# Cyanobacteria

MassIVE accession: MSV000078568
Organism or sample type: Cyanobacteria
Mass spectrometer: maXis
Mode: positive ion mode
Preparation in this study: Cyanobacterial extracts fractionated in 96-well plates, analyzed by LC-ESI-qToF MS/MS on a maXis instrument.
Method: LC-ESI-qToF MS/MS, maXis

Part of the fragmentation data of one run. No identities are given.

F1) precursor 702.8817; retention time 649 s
158.9658/45.2,226.9516/100.0,284.9146/10.7,286.9134/12.6,362.9225/34.9,430.9127/95.8,432.9307/12.0,441.3063/11.2,447.9112/10.3,468.8904/10.3,498.9004/16.2,499.0963/10.1,566.8911/17.2,699.7412/11.2

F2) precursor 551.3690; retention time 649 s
130.1584/58.9,223.0982/40.3,235.9010/36.3,251.1257/36.3,271.1576/40.3,309.1484/36.3,358.7827/45.1,394.3561/37.9,441.3117/37.1,465.2495/41.1,481.2670/100.0,482.2608/37.9,549.3427/76.6,549.4241/37.1

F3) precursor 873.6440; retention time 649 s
158.9643/19.2,226.9526/50.6,265.9883/12.5,420.8872/18.1,430.9177/34.1,438.5003/31.5,441.2960/85.1,442.3018/24.4,455.3131/100.0,456.3183/36.2,457.2701/15.9,494.5709/17.2,566.9001/15.7,634.8688/15.7

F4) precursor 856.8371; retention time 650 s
200.9548/4.1,226.9498/20.2,295.2146/3.5,315.1506/4.0,362.9203/3.4,430.9165/8.4,438.5017/45.8,439.5055/17.8,440.5031/6.7,441.2970/100.0,442.3008/31.0,443.3029/4.9,494.5667/5.7,853.6007/5.4

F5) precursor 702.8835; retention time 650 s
158.9632/70.9,226.9511/73.2,227.9605/17.5,270.2177/12.0,362.9255/42.3,430.9130/100.0,432.9222/16.7,441.3011/15.9,498.9035/17.3,566.8856/29.5,567.8793/15.5,569.3124/13.6,634.8870/13.4,700.7639/15.9

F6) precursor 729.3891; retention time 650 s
158.9603/9.3,226.9556/14.1,252.8730/20.2,284.1960/10.7,320.8591/20.6,363.0320/9.1,430.9220/16.5,524.8279/18.7,592.8050/10.0,624.8530/10.0,641.4070/11.1,686.4454/13.5,715.8786/8.9,727.4594/100.0

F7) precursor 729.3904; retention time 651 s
48.9532/6.7,53.9583/6.5,226.9497/8.2,371.1884/6.4,420.8886/5.9,430.9117/6.9,456.8339/6.0,524.8248/12.0,592.8102/7.8,685.4334/7.3,686.4490/7.8,713.3428/6.7,725.4547/9.1,727.4590/100.0

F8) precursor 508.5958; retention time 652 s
166.0916/24.6,210.1204/26.8,240.0919/25.4,270.3143/34.8,302.9792/23.2,437.2364/25.4,438.2412/23.2,441.2967/100.0,442.3064/52.7,466.3214/24.1,506.2757/36.6,506.5248/36.6,506.5704/44.2,506.9341/23.2

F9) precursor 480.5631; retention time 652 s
118.0914/12.4,133.0877/17.9,158.9653/21.9,172.0013/11.0,188.0997/13.1,243.2754/12.4,256.3025/13.1,274.1546/11.0,433.3409/11.7,434.3357/14.0,441.2951/100.0,442.3029/57.3,477.3014/29.8,478.5104/12.1

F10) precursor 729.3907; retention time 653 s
226.9552/38.3,242.9236/10.5,252.8767/17.6,256.9589/8.9,297.2409/9.0,320.8624/15.7,388.9016/9.7,430.9109/23.9,430.9909/8.7,525.8458/9.0,592.8082/12.8,685.4334/14.7,686.4503/12.1,727.4603/100.0

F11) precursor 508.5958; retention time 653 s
157.0640/30.6,226.9626/26.8,253.1291/30.6,270.9872/33.3,306.8962/44.8,369.9432/27.3,376.8807/31.7,437.2395/41.5,438.1847/28.4,438.2472/35.0,439.2810/29.5,441.3014/100.0,442.3062/51.3,506.5645/57.4

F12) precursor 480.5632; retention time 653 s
127.1562/7.6,166.0941/9.6,255.2899/7.4,257.3002/7.3,265.9624/6.8,270.3193/7.4,293.1802/11.6,345.0226/7.0,411.2383/8.4,441.2975/100.0,442.2954/35.2,443.3071/9.0,459.3170/15.1,460.2814/7.0

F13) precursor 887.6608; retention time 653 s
158.9620/8.9,226.9519/31.8,265.9786/9.3,362.9259/10.7,453.3059/12.0,454.3700/8.4,455.3137/100.0,455.3802/9.4,456.3154/33.2,465.5695/8.1,494.5614/28.9,495.5678/12.4,884.5261/8.1,885.6364/8.6

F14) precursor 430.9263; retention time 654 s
149.0252/29.2,158.9630/41.5,184.8873/12.5,226.9526/100.0,228.9589/9.1,252.9708/9.4,294.9308/11.4,307.1955/9.3,311.2939/12.5,325.1488/10.0,361.3015/9.1,362.9337/13.0,429.1749/15.0,429.3188/45.3

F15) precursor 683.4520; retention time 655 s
158.9653/74.6,174.9421/73.3,184.8954/73.3,213.1409/73.3,252.8795/60.0,256.9110/58.6,320.8604/58.6,325.2242/64.0,384.1439/65.3,414.7772/68.0,441.2893/60.0,480.9120/81.3,614.3264/100.0,681.3842/100.0

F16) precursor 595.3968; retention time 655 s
158.9652/64.4,173.0801/78.9,218.9148/57.8,226.9538/80.0,239.9654/52.2,282.3105/65.5,311.2936/71.1,320.8636/58.9,362.9213/65.5,363.9505/52.2,456.8524/100.0,525.2841/76.7,526.2794/78.9,592.3998/65.5

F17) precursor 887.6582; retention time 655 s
133.9800/8.2,226.9528/22.3,243.9358/8.9,315.1574/6.5,384.0152/7.0,430.9057/6.9,455.3120/100.0,456.2767/8.2,456.3162/36.1,457.3199/16.4,470.3394/9.3,494.5623/6.8,524.8163/8.0,770.8787/6.4

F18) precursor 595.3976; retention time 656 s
140.0880/33.3,158.9615/54.6,184.8873/63.1,226.9481/39.0,252.8796/68.8,254.8735/31.9,456.3099/44.7,456.8310/38.3,458.2806/31.9,525.2887/100.0,538.5859/31.2,564.8737/32.6,577.3818/36.9,592.6271/34.8

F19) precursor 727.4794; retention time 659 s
158.9660/45.2,226.9548/66.1,283.2008/46.1,297.2425/71.3,358.2667/43.5,378.8229/53.1,414.2183/43.5,430.9107/46.1,455.3066/100.0,657.3594/50.4,673.5383/43.5,685.4300/91.3,722.9521/46.9,725.4552/48.7

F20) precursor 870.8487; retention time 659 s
226.9511/29.0,362.9273/8.6,430.9229/6.7,438.5031/100.0,439.5067/23.1,441.3001/55.0,442.3004/19.1,455.3142/64.7,456.3168/17.3,494.5601/15.7,495.5668/6.8,566.8895/12.5,634.8792/7.7,868.8057/6.9

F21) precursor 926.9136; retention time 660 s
158.9669/2.0,216.9230/1.3,226.9525/2.8,243.9431/2.1,388.8505/1.7,430.9183/3.1,494.5660/100.0,495.5688/40.3,496.5723/12.5,508.5812/2.7,634.8719/1.6,651.8521/1.7,859.5480/1.4,923.0211/2.3

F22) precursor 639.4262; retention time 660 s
133.0877/57.0,158.9636/86.0,185.1282/57.0,226.9529/93.0,243.1822/58.1,265.9616/96.5,283.2663/54.7,430.2722/59.3,569.3026/77.9,586.4888/54.7,628.6592/64.0,636.3961/54.7,637.3434/74.4,637.5101/100.0

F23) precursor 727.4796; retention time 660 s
149.0456/39.2,150.1288/35.7,158.9659/35.7,226.9505/67.2,228.2312/44.1,320.8647/49.7,353.8990/35.7,388.2817/36.4,487.3180/37.8,524.8352/78.3,592.8174/40.6,685.4372/95.1,686.4387/100.0,721.4808/36.4

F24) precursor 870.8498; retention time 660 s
158.9629/12.2,226.9523/41.6,362.9261/12.2,430.9188/13.2,438.5026/100.0,439.5080/46.1,440.5072/26.9,441.2975/65.2,442.2977/28.8,455.3123/91.7,456.3163/51.1,495.5668/18.9,498.9089/15.6,702.8662/14.9

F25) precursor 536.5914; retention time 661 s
122.0975/42.3,165.0162/42.3,231.0933/47.7,254.2774/73.9,265.9624/100.0,284.2919/55.8,285.1543/45.9,285.2973/45.9,318.8021/50.4,384.9479/45.9,425.1237/50.4,455.3048/69.3,533.3809/45.0,534.5913/46.8

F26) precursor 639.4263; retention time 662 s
158.9634/100.0,209.0449/63.8,226.9525/82.9,227.9547/43.8,243.1792/53.3,272.1942/52.4,362.9328/52.4,369.7940/45.7,418.2133/44.8,437.9557/46.7,441.2939/76.2,569.3239/83.8,602.3549/45.7,637.3911/49.5

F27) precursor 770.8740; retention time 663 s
200.9534/16.7,226.9518/100.0,362.9297/47.2,430.9151/31.3,498.8962/36.6,500.9062/11.2,566.8867/30.3,609.9349/12.1,634.8784/49.4,635.8881/12.5,636.8798/12.1,702.8585/19.7,766.5389/14.8,767.5204/12.3

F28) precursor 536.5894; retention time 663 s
129.9852/80.0,226.9473/100.0,235.1316/51.9,254.2959/52.8,265.9649/98.2,284.3007/67.3,336.9297/56.4,343.8226/49.1,453.7785/48.2,455.3113/94.6,456.3182/48.2,469.3538/51.9,533.8351/48.2,534.5677/60.0

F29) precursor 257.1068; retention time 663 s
133.0901/100.0,171.0865/52.8,198.1217/48.6,237.0856/52.8,239.1493/66.7

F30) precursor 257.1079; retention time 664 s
120.9655/75.5,120.9896/95.9,229.1611/91.9,254.2449/77.6,255.1675/100.0

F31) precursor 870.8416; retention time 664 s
226.9495/62.5,430.9149/19.8,438.5056/100.0,439.5048/61.9,440.5032/12.4,441.2993/88.9,442.2976/18.3,455.3118/86.4,456.3108/39.4,456.8479/12.0,495.5680/12.0,498.9051/20.2,566.8857/18.6,702.8587/13.2

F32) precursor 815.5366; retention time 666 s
226.9508/100.0,228.9530/26.9,245.9518/29.9,270.9803/47.9,286.3201/26.9,322.8729/31.1,372.1738/31.1,385.2269/43.7,420.8867/33.5,433.8789/25.7,441.2932/28.7,541.1191/29.3,610.8038/26.9,813.5192/27.5

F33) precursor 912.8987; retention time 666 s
226.9517/12.6,265.9578/8.3,311.9958/4.1,362.9214/6.6,430.9098/5.2,455.3168/5.4,469.9634/4.4,480.5551/11.3,484.2996/4.2,494.5655/100.0,495.5684/40.1,496.5749/15.8,507.2650/4.1,910.6537/5.0

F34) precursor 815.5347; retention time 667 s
133.9821/27.9,150.1249/27.9,158.9650/42.5,160.9736/29.6,226.9523/100.0,265.9588/49.5,362.9272/64.5,430.9103/55.4,445.8114/25.3,455.3179/28.5,540.8877/26.9,608.9314/27.9,732.9485/24.2,735.1215/29.6

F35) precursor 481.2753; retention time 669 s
166.0632/18.6,233.1578/16.8,242.2828/15.1,256.3012/17.5,289.0272/22.5,312.0908/17.2,390.9682/16.1,413.2824/15.4,441.2951/100.0,442.2987/33.0,465.5302/16.1,478.3225/16.1,479.2893/15.8,479.3617/16.1

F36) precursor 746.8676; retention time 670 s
158.9619/68.7,172.1185/44.6,197.9784/50.9,200.9489/75.0,226.9494/100.0,227.9556/49.1,252.8693/42.9,270.9837/53.6,336.9318/47.3,436.9521/45.5,534.5518/46.4,709.3803/61.6,711.3989/65.2,744.8275/53.6

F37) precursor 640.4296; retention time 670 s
122.0975/81.8,201.0900/63.6,226.9620/86.4,253.0244/83.3,270.3093/78.8,282.9794/69.7,283.2673/77.3,297.1742/72.7,339.3971/90.9,352.1040/74.3,362.9275/100.0,463.8230/74.3,569.3154/90.9,570.3077/100.0

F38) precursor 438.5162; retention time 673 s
57.0103/31.7,163.9846/33.1,186.2207/31.1,226.9428/30.4,236.9961/29.7,242.2857/62.8,245.1097/34.5,265.9586/34.5,270.3102/30.4,284.2955/100.0,300.0447/31.1,303.1136/29.0,371.1584/48.6,415.2507/35.8

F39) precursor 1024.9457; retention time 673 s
90.9748/12.4,226.9501/25.0,310.9139/7.9,362.9256/12.6,430.9069/11.9,465.2122/7.2,488.3897/7.2,494.5639/100.0,494.6593/7.8,495.5661/41.6,496.5703/13.8,526.8264/8.2,870.8461/7.2,888.7791/8.5

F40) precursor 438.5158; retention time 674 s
183.0272/91.1,184.8897/59.5,188.9081/58.3,215.2639/59.5,231.1322/60.8,241.8554/55.7,274.1673/62.0,275.1436/54.4,284.2889/100.0,320.8742/55.7,367.2719/63.3,372.1622/63.3,389.7099/68.4,435.3667/59.5

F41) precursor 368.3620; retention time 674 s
185.8950/14.5,187.0554/12.3,233.1122/11.0,252.8735/29.3,282.3159/100.0,283.3210/48.8,284.3263/10.1,308.3314/21.1,309.3332/15.9,326.3419/93.5,327.3466/32.3,350.2611/18.4,365.4054/11.5,366.7038/12.3

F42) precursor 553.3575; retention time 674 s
122.0967/6.8,171.0658/5.6,265.9633/8.1,482.2689/6.3,497.2764/45.6,498.2777/21.5,499.2809/5.5,508.5430/23.9,509.5418/19.3,550.6245/25.1,551.3525/100.0,551.4185/6.8,551.6304/9.0,551.8072/11.2

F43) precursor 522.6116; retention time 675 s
97.1113/30.0,177.1098/29.5,184.8913/44.5,263.8245/27.0,268.2990/41.5,270.3146/48.5,320.8612/54.5,441.2906/37.5,455.3181/63.0,485.7877/28.5,519.3221/34.5,520.3018/53.0,520.3335/34.0,520.5797/100.0

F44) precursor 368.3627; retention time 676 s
158.9651/9.9,184.8832/9.4,188.9959/13.3,233.0820/11.0,282.3155/100.0,283.3212/26.5,286.2294/11.9,287.9187/10.8,308.3343/29.9,309.3393/14.6,313.3369/10.3,319.8700/10.3,326.3403/82.4,327.3531/19.1

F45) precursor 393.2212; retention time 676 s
158.9733/41.1,190.0946/31.3,226.9543/100.0,227.1230/32.1,228.9562/36.6,262.9428/37.5,265.9687/41.1,321.2917/32.1,347.7931/32.1,349.1788/43.8,351.1376/44.7,390.2883/36.6,391.1456/59.8,391.1909/67.0

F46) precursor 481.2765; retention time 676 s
140.0973/13.2,149.0189/11.3,158.9626/12.7,213.0764/12.7,243.9431/11.6,269.3026/11.6,277.8939/11.6,343.8849/16.2,423.2175/11.9,441.2976/100.0,442.3041/23.2,474.7996/13.7,479.3757/13.5,479.5519/14.0

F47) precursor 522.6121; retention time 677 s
111.1190/17.8,184.8896/17.8,263.1686/21.1,270.3103/45.6,284.3436/18.5,320.8657/22.1,326.8806/18.8,330.8484/17.5,455.3159/33.6,478.3141/19.8,483.3544/16.4,503.3041/18.8,519.4304/19.8,520.5774/100.0

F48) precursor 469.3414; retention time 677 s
67.9535/43.3,129.9858/45.7,156.0827/35.4,158.9651/72.4,226.9508/60.6,242.2829/36.2,251.1507/42.5,265.9627/100.0,266.9627/40.2,330.1739/40.9,466.4370/37.0,466.5327/52.0,467.1808/42.5,467.5342/61.4

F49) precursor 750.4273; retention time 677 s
226.9522/27.3,227.9584/9.2,461.0371/8.4,634.8765/6.2,696.3910/6.1,709.3783/100.0,709.5190/6.0,710.3807/50.5,711.3792/60.1,712.3907/25.7,713.3879/19.3,746.8499/20.8,747.8542/17.7,748.8490/9.9

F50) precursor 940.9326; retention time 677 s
158.9644/9.1,226.9516/25.5,265.9639/5.5,362.9243/8.4,430.9112/6.3,494.5641/100.0,494.8768/5.6,495.5698/34.5,496.5781/7.4,498.9079/6.0,522.5951/13.5,523.6010/7.4,566.8919/7.2,634.8657/7.1

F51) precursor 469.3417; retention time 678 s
137.0981/24.5,197.9760/25.5,200.0300/27.6,200.9740/23.9,226.9516/26.0,243.2095/23.9,265.9623/100.0,268.9625/37.0,298.1618/24.5,339.1693/23.9,427.7732/25.5,466.5281/39.6,466.8024/25.0,467.5349/33.3

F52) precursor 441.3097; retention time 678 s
145.0969/7.2,190.1271/6.6,214.2604/13.4,275.1070/12.3,298.3130/6.2,341.2799/6.6,371.1605/6.2,373.1799/7.1,387.3990/8.6,405.2060/8.0,438.3419/9.2,438.5025/100.0,439.5060/68.8,439.7644/8.0

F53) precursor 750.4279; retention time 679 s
226.9474/6.4,653.3207/6.8,655.3124/4.9,683.4143/4.8,693.3533/11.3,695.3391/4.5,709.3776/100.0,710.3791/40.7,711.3774/39.6,712.3764/17.2,713.3803/9.2,746.8414/10.3,747.8471/14.9,748.8446/5.3

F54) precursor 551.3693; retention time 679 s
58.9972/19.6,108.0802/26.5,127.1469/25.7,129.9901/20.4,199.0966/26.1,284.2940/19.2,339.3342/20.4,401.9436/20.4,415.1329/22.9,466.2771/24.5,481.2586/67.7,508.5460/100.0,509.5427/71.8,548.5943/29.8

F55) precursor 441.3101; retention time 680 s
214.2572/8.1,219.0617/8.2,236.9901/9.6,315.1619/7.7,335.1171/8.9,354.2130/8.2,378.4115/7.5,406.2004/8.6,436.5316/7.9,437.2430/7.4,438.2370/15.3,438.5016/100.0,439.2326/19.4,439.5053/67.6

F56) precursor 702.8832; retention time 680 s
158.9614/38.1,184.8869/10.0,197.9807/10.4,226.9531/100.0,243.9521/12.4,289.0964/11.5,345.1625/9.9,362.9236/22.6,430.9128/70.1,498.9001/30.8,566.8914/10.6,698.9895/15.1,700.4456/11.1,700.4825/12.2

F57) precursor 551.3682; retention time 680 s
108.0833/19.5,137.1146/18.3,254.2888/19.5,402.2872/19.9,481.2669/66.9,482.2620/25.7,492.5429/23.7,503.2586/21.8,508.5415/100.0,509.5410/24.5,532.5701/21.0,548.3741/18.7,549.3118/19.1,549.3638/18.7

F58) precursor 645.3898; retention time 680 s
158.9641/74.4,265.9651/43.6,301.1158/96.6,302.1213/100.0,362.9261/42.8,456.2516/60.7,458.2552/59.8,489.2377/44.4,490.2299/64.9,550.2912/49.6,561.2743/45.3,607.4293/44.4,642.4331/51.3,643.3525/50.4

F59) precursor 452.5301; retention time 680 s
127.1447/100.0,141.9571/100.0,160.9862/86.3,183.1322/96.1,184.8815/74.5,227.0597/92.1,239.1641/78.4,249.9283/94.1,259.1162/80.4,315.1851/100.0,387.2152/70.6,405.7393/84.3,419.2631/92.1,450.5298/96.1

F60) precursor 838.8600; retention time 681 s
226.9517/100.0,227.9543/12.9,294.9373/17.6,362.9226/15.0,404.9190/9.4,430.9153/9.7,498.8983/24.8,566.8889/22.2,634.8690/17.7,673.8743/9.1,702.8688/22.8,703.8489/9.6,770.8519/8.9,771.4913/8.9
